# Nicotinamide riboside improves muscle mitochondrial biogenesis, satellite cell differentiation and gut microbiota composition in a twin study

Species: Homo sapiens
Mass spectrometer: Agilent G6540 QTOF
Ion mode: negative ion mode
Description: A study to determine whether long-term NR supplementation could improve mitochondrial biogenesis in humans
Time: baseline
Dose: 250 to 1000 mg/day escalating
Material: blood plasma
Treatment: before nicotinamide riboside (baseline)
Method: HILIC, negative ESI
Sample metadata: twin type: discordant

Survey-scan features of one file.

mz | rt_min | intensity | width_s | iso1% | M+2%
390.996 | 5.79 | 1.0e3 | 10 | - | -
416.997 | 5.79 | 9.1e2 | 20 | - | -
298.994 | 5.79 | 9.1e2 | 37 | - | -
650.990 | 5.79 | 9.0e2 | 5 | - | -
655.000 | 5.79 | 8.3e2 | 57 | - | -
489.000 | 5.79 | 8.2e2 | 8 | - | -
598.998 | 5.79 | 7.9e2 | 10 | - | -
565.004 | 5.79 | 7.9e2 | 4 | - | -
452.998 | 5.79 | 7.8e2 | 19 | - | -
418.990 | 5.80 | 9.9e2 | 3 | - | -
487.006 | 5.80 | 9.7e2 | 9 | - | -
380.995 | 5.80 | 9.0e2 | 15 | - | -
573.005 | 5.80 | 8.7e2 | 5 | - | -
508.994 | 5.80 | 7.9e2 | 10 | - | -
423.000 | 5.81 | 9.5e2 | 21 | - | -
450.997 | 5.81 | 9.3e2 | 10 | - | -
504.992 | 5.81 | 8.6e2 | 5 | - | -
577.001 | 5.81 | 7.9e2 | 24 | - | -
729.003 | 5.81 | 7.8e2 | 24 | - | -
624.995 | 5.81 | 7.7e2 | 11 | - | -
408.995 | 5.82 | 1.1e3 | 15 | - | -
518.997 | 5.82 | 9.3e2 | 14 | - | -
534.993 | 5.82 | 8.9e2 | 9 | - | -
274.999 | 5.82 | 8.6e2 | 5 | - | -
412.992 | 5.82 | 7.8e2 | 7 | - | -
622.999 | 5.82 | 7.8e2 | 34 | - | -
324.994 | 5.83 | 1.0e3 | 3 | - | -
348.991 | 5.83 | 9.9e2 | 7 | - | -
699.000 | 5.83 | 8.9e2 | 67 | - | -
632.999 | 5.83 | 7.8e2 | 12 | - | -
485.002 | 5.84 | 8.8e2 | 9 | - | -
344.985 | 5.84 | 8.6e2 | 7 | - | -
688.999 | 5.84 | 8.1e2 | 7 | - | -
180.989 | 5.84 | 7.8e2 | 19 | - | -
300.992 | 5.85 | 1.2e3 | 20 | - | -
473.001 | 5.85 | 9.9e2 | 12 | - | -
505.004 | 5.85 | 9.9e2 | 6 | - | -
636.999 | 5.85 | 8.7e2 | 17 | - | -
585.001 | 5.85 | 8.2e2 | 10 | - | -
468.994 | 5.86 | 8.6e2 | 36 | - | -
615.001 | 5.86 | 8.5e2 | 19 | - | -
268.987 | 5.87 | 1.1e3 | 34 | - | -
647.000 | 5.87 | 8.0e2 | 29 | - | -
530.996 | 5.87 | 7.8e2 | 32 | - | -
314.987 | 5.88 | 9.8e2 | 7 | - | -
458.990 | 5.88 | 8.7e2 | 13 | - | -
372.996 | 5.88 | 8.7e2 | 11 | - | -
548.997 | 5.88 | 8.6e2 | 14 | - | -
286.994 | 5.88 | 8.4e2 | 9 | - | -
134.865 | 5.88 | 7.7e2 | 32 | - | -
339.001 | 5.91 | 9.0e2 | 6 | - | -
484.994 | 5.91 | 8.5e2 | 21 | - | -
499.002 | 5.91 | 8.0e2 | 9 | - | -
391.000 | 5.92 | 1.0e3 | 56 | - | -
336.993 | 5.92 | 8.1e2 | 7 | - | -
294.984 | 5.93 | 1.1e3 | 4 | - | -
384.996 | 5.93 | 1.0e3 | 7 | - | -
324.993 | 5.93 | 9.9e2 | 15 | - | -
408.990 | 5.93 | 9.7e2 | 7 | - | -
186.104 | 5.93 | 9.4e2 | 10 | - | -
482.998 | 5.93 | 9.3e2 | 20 | - | -
581.000 | 5.93 | 9.0e2 | 10 | - | -
383.000 | 5.94 | 9.1e2 | 4 | - | -
259.003 | 5.94 | 9.0e2 | 5 | - | -
520.997 | 5.94 | 8.7e2 | 7 | - | -
486.999 | 5.94 | 8.5e2 | 8 | - | -
406.999 | 5.94 | 8.2e2 | 5 | - | -
466.998 | 5.94 | 8.2e2 | 18 | - | -
613.006 | 5.94 | 7.8e2 | 10 | - | -
218.989 | 5.95 | 9.9e2 | 20 | - | -
346.995 | 5.95 | 8.8e2 | 11 | - | -
496.999 | 5.95 | 8.4e2 | 12 | - | -
757.001 | 5.95 | 8.1e2 | 31 | - | -
919.004 | 5.95 | 8.0e2 | 10 | - | -
433.001 | 5.95 | 7.8e2 | 8 | - | -
230.986 | 5.96 | 1.2e3 | 13 | - | -
394.991 | 5.96 | 8.6e2 | 10 | - | -
590.996 | 5.96 | 8.4e2 | 39 | - | -
514.999 | 5.96 | 7.9e2 | 4 | - | -
558.999 | 5.97 | 9.3e2 | 14 | - | -
582.996 | 5.97 | 9.1e2 | 18 | - | -
563.006 | 5.97 | 8.6e2 | 6 | - | -
492.999 | 5.97 | 8.4e2 | 23 | - | -
318.985 | 5.98 | 1.0e3 | 16 | - | -
332.996 | 5.98 | 9.7e2 | 13 | - | -
564.998 | 5.98 | 8.5e2 | 64 | - | -
586.993 | 5.98 | 8.4e2 | 6 | - | -
250.995 | 5.98 | 8.1e2 | 29 | - | -
454.994 | 5.99 | 8.8e2 | 12 | - | -
402.992 | 6.00 | 9.3e2 | 12 | - | -
226.994 | 6.01 | 9.6e2 | 30 | - | -
605.001 | 6.01 | 7.9e2 | 46 | - | -
512.995 | 6.02 | 8.8e2 | 17 | - | -
533.000 | 6.02 | 8.7e2 | 23 | - | -
569.000 | 6.02 | 7.8e2 | 14 | - | -
418.995 | 6.03 | 1.2e3 | 31 | - | -
338.989 | 6.03 | 9.1e2 | 12 | - | -
374.989 | 6.04 | 1.1e3 | 31 | - | -
570.993 | 6.04 | 9.9e2 | 19 | - | -
550.994 | 6.04 | 8.9e2 | 31 | - | -
338.993 | 6.05 | 8.8e2 | 5 | - | -
354.986 | 6.05 | 8.6e2 | 9 | - | -
472.998 | 6.06 | 1.0e3 | 20 | - | -
314.990 | 6.06 | 9.8e2 | 9 | - | -
356.992 | 6.06 | 9.2e2 | 10 | - | -
815.005 | 6.06 | 8.7e2 | 6 | - | -
408.996 | 6.07 | 1.0e3 | 15 | - | -
384.994 | 6.07 | 9.9e2 | 9 | - | -
516.996 | 6.07 | 9.9e2 | 29 | - | -
422.996 | 6.07 | 8.4e2 | 8 | - | -
334.993 | 6.07 | 8.1e2 | 6 | - | -
502.998 | 6.08 | 9.4e2 | 16 | - | -
436.991 | 6.08 | 7.7e2 | 3 | - | -
465.000 | 6.09 | 9.6e2 | 54 | - | -
388.989 | 6.09 | 8.6e2 | 11 | - | -
490.993 | 6.09 | 8.1e2 | 20 | - | -
522.996 | 6.09 | 8.0e2 | 18 | - | -
344.986 | 6.10 | 8.9e2 | 19 | - | -
339.000 | 6.10 | 8.6e2 | 8 | - | -
629.002 | 6.10 | 7.8e2 | 17 | - | -
406.993 | 6.11 | 8.8e2 | 13 | - | -
554.996 | 6.11 | 8.5e2 | 4 | - | -
551.000 | 6.11 | 8.1e2 | 10 | - | -
747.006 | 6.12 | 8.3e2 | 13 | - | -
332.999 | 6.12 | 8.2e2 | 4 | - | -
370.997 | 6.13 | 9.1e2 | 9 | - | -
552.997 | 6.13 | 8.0e2 | 17 | - | -
340.997 | 6.13 | 7.9e2 | 7 | - | -
424.991 | 6.14 | 8.7e2 | 25 | - | -
506.994 | 6.15 | 8.6e2 | 24 | - | -
562.996 | 6.15 | 7.9e2 | 45 | - | -
314.993 | 6.16 | 9.4e2 | 5 | - | -
478.998 | 6.16 | 9.3e2 | 23 | - | -
298.996 | 6.16 | 8.5e2 | 13 | - | -
679.000 | 6.16 | 8.1e2 | 13 | - | -
230.988 | 6.17 | 1.0e3 | 4 | - | -
374.991 | 6.17 | 9.9e2 | 24 | - | -
482.996 | 6.17 | 8.4e2 | 34 | - | -
466.993 | 6.18 | 9.5e2 | 13 | - | -
536.991 | 6.18 | 9.1e2 | 3 | - | -
572.993 | 6.18 | 9.0e2 | 18 | - | -
318.990 | 6.18 | 8.2e2 | 8 | - | -
496.993 | 6.19 | 8.0e2 | 5 | - | -
480.994 | 6.20 | 8.7e2 | 13 | - | -
336.990 | 6.20 | 8.4e2 | 11 | - | -
486.997 | 6.21 | 8.6e2 | 9 | - | -
522.995 | 6.24 | 1.0e3 | 12 | - | -
603.001 | 6.24 | 8.6e2 | 23 | - | -
504.999 | 6.24 | 8.5e2 | 38 | - | -
514.999 | 6.24 | 8.3e2 | 37 | - | -
376.990 | 6.25 | 1.1e3 | 42 | - | -
450.996 | 6.25 | 9.0e2 | 10 | - | -
352.992 | 6.25 | 8.0e2 | 4 | - | -
338.992 | 6.25 | 8.0e2 | 6 | - | -
460.999 | 6.26 | 1.1e3 | 10 | - | -
294.985 | 6.26 | 1.1e3 | 18 | - | -
449.000 | 6.26 | 9.5e2 | 6 | - | -
488.996 | 6.26 | 9.3e2 | 41 | - | -
368.992 | 6.26 | 9.2e2 | 4 | - | -
254.989 | 6.26 | 9.0e2 | 5 | - | -
340.999 | 6.26 | 8.9e2 | 31 | - | -
584.996 | 6.26 | 8.8e2 | 42 | - | -
381.000 | 6.26 | 8.4e2 | 8 | - | -
542.997 | 6.26 | 8.0e2 | 21 | - | -
588.998 | 6.26 | 8.0e2 | 26 | - | -
512.996 | 6.26 | 7.8e2 | 20 | - | -
281.036 | 6.27 | 1.1e3 | 4 | - | -
381.100 | 6.27 | 1.0e3 | 3 | - | -
356.995 | 6.27 | 9.5e2 | 15 | - | -
170.991 | 6.27 | 9.5e2 | 5 | - | -
388.996 | 6.27 | 9.2e2 | 23 | - | -
544.995 | 6.27 | 8.3e2 | 16 | - | -
458.989 | 6.27 | 8.1e2 | 6 | - | -
334.998 | 6.27 | 8.1e2 | 4 | - | -
468.995 | 6.27 | 8.0e2 | 15 | - | -
516.998 | 6.27 | 7.9e2 | 9 | - | -
470.994 | 6.27 | 7.8e2 | 24 | - | -
401.000 | 6.27 | 7.8e2 | 10 | - | -
226.995 | 6.28 | 1.0e3 | 6 | - | -
566.993 | 6.28 | 9.3e2 | 13 | - | -
314.990 | 6.28 | 8.8e2 | 17 | - | -
526.999 | 6.28 | 8.0e2 | 15 | - | -
614.999 | 6.29 | 1.1e3 | 9 | - | -
472.992 | 6.29 | 8.4e2 | 6 | - | -
274.993 | 6.29 | 8.1e2 | 9 | - | -
299.919 | 6.30 | 9.5e2 | 4 | - | -
601.000 | 6.30 | 8.3e2 | 18 | - | -
546.999 | 6.30 | 8.2e2 | 13 | - | -
423.002 | 6.31 | 9.2e2 | 13 | - | -
587.001 | 6.31 | 8.6e2 | 26 | - | -
500.998 | 6.31 | 8.2e2 | 14 | - | -
578.999 | 6.31 | 7.7e2 | 25 | - | -
104.035 | 6.32 | 1.1e3 | 2 | - | -
292.987 | 6.32 | 8.0e2 | 15 | - | -
350.993 | 6.33 | 1.0e3 | 16 | - | -
520.990 | 6.33 | 9.5e2 | 5 | - | -
582.991 | 6.33 | 8.7e2 | 7 | - | -
468.992 | 6.33 | 8.4e2 | 4 | - | -
619.001 | 6.34 | 9.0e2 | 23 | - | -
462.998 | 6.34 | 8.0e2 | 13 | - | -
466.995 | 6.34 | 7.9e2 | 7 | - | -
218.989 | 6.35 | 8.9e2 | 9 | - | -
518.999 | 6.35 | 8.3e2 | 17 | - | -
346.995 | 6.35 | 8.2e2 | 9 | - | -
292.991 | 6.36 | 1.0e3 | 4 | - | -
434.994 | 6.36 | 8.8e2 | 23 | - | -
453.001 | 6.36 | 8.2e2 | 4 | - | -
697.003 | 6.37 | 8.7e2 | 44 | - | -
548.995 | 6.37 | 8.2e2 | 6 | - | -
569.005 | 6.37 | 8.2e2 | 4 | - | -
306.999 | 6.38 | 9.3e2 | 14 | - | -
378.996 | 6.38 | 8.9e2 | 19 | - | -
374.993 | 6.38 | 8.3e2 | 6 | - | -
710.998 | 6.38 | 7.8e2 | 22 | - | -
334.996 | 6.38 | 7.8e2 | 8 | - | -
298.997 | 6.39 | 7.9e2 | 17 | - | -
1405.013 | 6.39 | 7.8e2 | 8 | - | -
438.998 | 6.39 | 7.8e2 | 24 | - | -
187.942 | 6.40 | 1.2e3 | 23 | - | -
422.997 | 6.40 | 9.6e2 | 16 | - | -
630.998 | 6.40 | 8.5e2 | 18 | - | -
356.999 | 6.40 | 8.3e2 | 4 | - | -
1381.027 | 6.40 | 7.9e2 | 4 | - | -
809.005 | 6.40 | 7.8e2 | 39 | - | -
1382.028 | 6.41 | 1.1e3 | 5 | - | -
1384.034 | 6.41 | 8.4e2 | 6 | - | -
230.988 | 6.41 | 8.0e2 | 12 | - | -
291.084 | 6.42 | 1.0e3 | 6 | - | -
226.994 | 6.42 | 7.9e2 | 7 | - | -
520.998 | 6.43 | 8.7e2 | 13 | - | -
527.001 | 6.43 | 8.7e2 | 6 | - | -
274.995 | 6.43 | 8.1e2 | 23 | - | -
456.994 | 6.45 | 1.0e3 | 43 | - | -
1058.002 | 6.46 | 8.9e2 | 10 | - | -
711.989 | 6.47 | 1.0e3 | 12 | - | -
394.990 | 6.48 | 8.3e2 | 20 | - | -
318.984 | 6.50 | 1.0e3 | 20 | - | -
406.996 | 6.50 | 9.7e2 | 22 | - | -
290.995 | 6.50 | 9.6e2 | 10 | - | -
473.004 | 6.50 | 8.8e2 | 12 | - | -
432.996 | 6.50 | 8.6e2 | 37 | - | -
346.992 | 6.50 | 8.1e2 | 16 | - | -
244.987 | 6.51 | 1.1e3 | 7 | - | -
188.982 | 6.51 | 1.0e3 | 26 | - | -
254.984 | 6.51 | 9.4e2 | 2 | - | -
490.993 | 6.51 | 9.1e2 | 24 | - | -
368.986 | 6.52 | 1.2e3 | 3 | - | -
484.997 | 6.52 | 9.8e2 | 15 | - | -
567.002 | 6.52 | 8.9e2 | 9 | - | -
532.998 | 6.52 | 7.7e2 | 12 | - | -
851.009 | 6.53 | 8.8e2 | 14 | - | -
406.989 | 6.53 | 8.7e2 | 5 | - | -
492.993 | 6.53 | 8.5e2 | 15 | - | -
450.994 | 6.53 | 8.1e2 | 17 | - | -
286.979 | 6.54 | 9.0e2 | 4 | - | -
374.996 | 6.54 | 8.9e2 | 12 | - | -
396.992 | 6.55 | 8.5e2 | 67 | - | -
687.004 | 6.56 | 8.5e2 | 21 | - | -
424.987 | 6.56 | 8.3e2 | 11 | - | -
444.988 | 6.56 | 7.8e2 | 14 | - | -
408.997 | 6.57 | 9.2e2 | 9 | - | -
472.996 | 6.58 | 8.3e2 | 21 | - | -
576.995 | 6.59 | 1.1e3 | 3 | - | -
572.999 | 6.59 | 9.3e2 | 14 | - | -
332.997 | 6.59 | 9.1e2 | 4 | - | -
510.998 | 6.59 | 8.7e2 | 23 | - | -
356.996 | 6.60 | 1.1e3 | 22 | - | -
309.001 | 6.60 | 9.1e2 | 7 | - | -
512.997 | 6.61 | 9.6e2 | 20 | - | -
434.990 | 6.61 | 8.5e2 | 4 | - | -
400.994 | 6.61 | 8.4e2 | 15 | - | -
454.996 | 6.61 | 8.4e2 | 20 | - | -
382.999 | 6.61 | 7.8e2 | 5 | - | -
558.994 | 6.61 | 7.8e2 | 13 | - | -
550.997 | 6.62 | 9.0e2 | 17 | - | -
621.002 | 6.62 | 8.4e2 | 7 | - | -
702.998 | 6.62 | 8.1e2 | 20 | - | -
624.996 | 6.63 | 8.0e2 | 14 | - | -
659.000 | 6.63 | 7.8e2 | 19 | - | -
374.988 | 6.64 | 8.9e2 | 7 | - | -
438.988 | 6.64 | 8.0e2 | 4 | - | -
540.995 | 6.65 | 9.2e2 | 15 | - | -
314.990 | 6.67 | 9.0e2 | 9 | - | -
564.997 | 6.67 | 7.9e2 | 32 | - | -
384.995 | 6.68 | 1.1e3 | 34 | - | -
622.999 | 6.68 | 9.6e2 | 29 | - | -
522.996 | 6.68 | 9.4e2 | 14 | - | -
599.000 | 6.68 | 9.2e2 | 21 | - | -
400.990 | 6.68 | 8.8e2 | 4 | - | -
508.990 | 6.68 | 8.1e2 | 6 | - | -
554.996 | 6.69 | 9.9e2 | 13 | - | -
368.991 | 6.69 | 8.6e2 | 6 | - | -
532.999 | 6.70 | 8.3e2 | 31 | - | -
294.986 | 6.71 | 1.2e3 | 9 | - | -
354.995 | 6.71 | 9.8e2 | 7 | - | -
358.994 | 6.71 | 8.7e2 | 11 | - | -
342.995 | 6.71 | 7.9e2 | 9 | - | -
268.987 | 6.72 | 1.1e3 | 43 | - | -
256.989 | 6.73 | 8.1e2 | 16 | - | -
506.994 | 6.73 | 8.0e2 | 16 | - | -
300.994 | 6.74 | 8.2e2 | 7 | - | -
412.990 | 6.74 | 8.1e2 | 9 | - | -
480.994 | 6.74 | 7.9e2 | 28 | - | -
549.001 | 6.75 | 8.5e2 | 17 | - | -
296.996 | 6.75 | 8.0e2 | 9 | - | -
244.987 | 6.76 | 1.1e3 | 10 | - | -
571.000 | 6.76 | 7.9e2 | 10 | - | -
617.004 | 6.76 | 7.7e2 | 2 | - | -
516.998 | 6.77 | 1.0e3 | 24 | - | -
490.994 | 6.77 | 1.0e3 | 31 | - | -
350.991 | 6.77 | 9.7e2 | 13 | - | -
376.993 | 6.77 | 9.1e2 | 10 | - | -
642.999 | 6.77 | 8.9e2 | 18 | - | -
476.992 | 6.77 | 8.2e2 | 5 | - | -
396.998 | 6.77 | 8.1e2 | 9 | - | -
228.995 | 6.77 | 7.9e2 | 4 | - | -
452.996 | 6.77 | 7.9e2 | 9 | - | -
605.000 | 6.78 | 9.0e2 | 48 | - | -
448.996 | 6.78 | 8.7e2 | 21 | - | -
647.003 | 6.78 | 8.0e2 | 16 | - | -
434.997 | 6.78 | 8.0e2 | 7 | - | -
368.991 | 6.79 | 9.5e2 | 4 | - | -
551.002 | 6.79 | 8.8e2 | 11 | - | -
413.002 | 6.79 | 8.0e2 | 4 | - | -
374.991 | 6.80 | 1.2e3 | 9 | - | -
354.989 | 6.80 | 9.0e2 | 13 | - | -
399.003 | 6.80 | 7.9e2 | 4 | - | -
300.993 | 6.80 | 7.9e2 | 23 | - | -
406.995 | 6.81 | 9.8e2 | 16 | - | -
468.993 | 6.81 | 8.5e2 | 5 | - | -
681.000 | 6.81 | 8.2e2 | 21 | - | -
326.990 | 6.82 | 1.1e3 | 9 | - | -
464.997 | 6.82 | 8.5e2 | 58 | - | -
250.995 | 6.83 | 8.9e2 | 4 | - | -
779.003 | 6.83 | 8.3e2 | 8 | - | -
376.988 | 6.83 | 8.3e2 | 7 | - | -
458.991 | 6.84 | 1.0e3 | 23 | - | -
218.988 | 6.84 | 9.2e2 | 11 | - | -
334.992 | 6.84 | 8.3e2 | 8 | - | -
649.002 | 6.84 | 7.7e2 | 11 | - | -
408.991 | 6.85 | 1.1e3 | 17 | - | -
526.995 | 6.85 | 7.8e2 | 15 | - | -
530.999 | 6.86 | 8.6e2 | 4 | - | -
389.000 | 6.87 | 9.8e2 | 7 | - | -
536.998 | 6.87 | 8.4e2 | 8 | - | -
452.998 | 6.87 | 8.1e2 | 4 | - | -
645.003 | 6.87 | 8.0e2 | 7 | - | -
432.993 | 6.88 | 9.5e2 | 16 | - | -
344.983 | 6.88 | 8.7e2 | 3 | - | -
620.998 | 6.88 | 8.7e2 | 23 | - | -
501.002 | 6.88 | 8.5e2 | 5 | - | -
262.994 | 6.88 | 7.9e2 | 12 | - | -
244.990 | 6.90 | 8.8e2 | 3 | - | -
514.997 | 6.90 | 8.2e2 | 31 | - | -
340.999 | 6.91 | 1.0e3 | 10 | - | -
418.995 | 6.91 | 9.8e2 | 6 | - | -
496.999 | 6.91 | 8.7e2 | 6 | - | -
577.002 | 6.91 | 8.5e2 | 12 | - | -
554.998 | 6.92 | 1.1e3 | 18 | - | -
352.992 | 6.92 | 8.5e2 | 10 | - | -
720.999 | 6.92 | 8.0e2 | 34 | - | -
430.995 | 6.92 | 8.0e2 | 9 | - | -
472.999 | 6.92 | 8.0e2 | 30 | - | -
540.991 | 6.92 | 7.9e2 | 12 | - | -
358.998 | 6.93 | 1.0e3 | 21 | - | -
402.996 | 6.93 | 8.6e2 | 4 | - | -
572.994 | 6.93 | 8.1e2 | 26 | - | -
294.985 | 6.94 | 9.0e2 | 18 | - | -
268.056 | 6.94 | 8.9e2 | 3 | - | -
727.005 | 6.94 | 7.8e2 | 7 | - | -
356.994 | 6.95 | 9.3e2 | 9 | - | -
614.996 | 6.95 | 8.2e2 | 13 | - | -
633.002 | 6.95 | 7.8e2 | 26 | - | -
307.000 | 6.96 | 8.0e2 | 12 | - | -
296.997 | 6.97 | 8.6e2 | 11 | - | -
629.004 | 6.97 | 7.8e2 | 15 | - | -
318.989 | 7.01 | 9.8e2 | 19 | - | -
522.998 | 7.01 | 9.3e2 | 21 | - | -
256.987 | 7.01 | 8.0e2 | 9 | - | -
424.989 | 7.01 | 7.8e2 | 11 | - | -
422.999 | 7.02 | 8.8e2 | 18 | - | -
374.990 | 7.03 | 1.1e3 | 35 | - | -
390.999 | 7.03 | 1.0e3 | 16 | - | -
314.991 | 7.03 | 1.0e3 | 13 | - | -
467.001 | 7.03 | 9.3e2 | 24 | - | -
230.987 | 7.03 | 8.0e2 | 46 | - | -
440.995 | 7.04 | 1.0e3 | 35 | - | -
386.991 | 7.04 | 1.0e3 | 31 | - | -
384.993 | 7.04 | 8.3e2 | 9 | - | -
487.001 | 7.04 | 7.9e2 | 21 | - | -
437.000 | 7.05 | 8.8e2 | 6 | - | -
749.009 | 7.05 | 8.0e2 | 13 | - | -
418.989 | 7.06 | 7.8e2 | 7 | - | -
226.994 | 7.07 | 8.6e2 | 32 | - | -
566.998 | 7.07 | 8.0e2 | 46 | - | -
362.993 | 7.07 | 7.9e2 | 8 | - | -
358.992 | 7.08 | 1.1e3 | 26 | - | -
654.999 | 7.08 | 8.9e2 | 20 | - | -
394.994 | 7.08 | 8.1e2 | 6 | - | -
765.004 | 7.09 | 8.5e2 | 11 | - | -
